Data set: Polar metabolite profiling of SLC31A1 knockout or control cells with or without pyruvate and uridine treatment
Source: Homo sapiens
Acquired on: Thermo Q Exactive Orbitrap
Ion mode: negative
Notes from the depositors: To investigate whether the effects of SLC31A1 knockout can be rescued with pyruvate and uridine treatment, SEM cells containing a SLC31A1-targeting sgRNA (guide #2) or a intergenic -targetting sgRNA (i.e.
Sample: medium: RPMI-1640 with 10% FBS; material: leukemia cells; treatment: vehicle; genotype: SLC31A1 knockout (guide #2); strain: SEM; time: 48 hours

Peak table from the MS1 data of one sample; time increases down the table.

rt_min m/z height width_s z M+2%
7.88 331.048 2.0e5 40 - -
7.88 118.051 1.9e5 4 - -
7.88 353.037 1.9e5 9 - -
7.88 248.046 1.7e5 7 - -
7.88 447.076 1.7e5 6 - -
7.88 394.009 1.6e5 9 - -
7.88 368.089 1.2e5 9 - -
7.88 345.067 1.2e5 7 - -
7.88 365.085 1.0e5 3 - -
7.88 277.944 9.9e4 6 - -
7.88 352.058 9.5e4 9 - -
7.88 543.030 9.0e4 4 - -
7.88 404.088 8.2e4 4 - -
7.88 463.111 8.1e4 3 - -
7.90 154.015 8.2e5 115 - -
7.90 134.986 7.4e5 12 - -
7.90 211.001 5.7e5 10 - -
7.90 371.030 2.6e5 9 - -
7.90 124.988 2.4e5 25 - -
7.90 267.072 2.4e5 15 - -
7.90 293.069 2.3e5 9 - -
7.90 365.013 2.0e5 13 - -
7.90 331.088 1.2e5 3 - -
7.90 343.068 9.9e4 6 - -
7.90 448.079 9.2e4 7 - -
7.90 413.095 9.2e4 16 - -
7.90 535.053 8.6e4 12 - -
7.92 339.075 1.6e6 13 - -
7.92 418.996 3.0e5 10 - -
7.93 329.073 1.4e6 9 1 -
7.93 228.993 9.4e5 43 - -
7.93 135.020 5.8e5 6 - -
7.93 487.040 5.7e5 7 1 -
7.93 133.014 5.4e5 28 - -
7.93 338.078 4.7e5 10 - -
7.93 361.078 3.3e5 20 - -
7.93 350.043 2.2e5 15 - -
7.93 407.084 2.2e5 12 - -
7.93 359.084 1.3e5 10 - -
7.93 326.073 1.1e5 3 - -
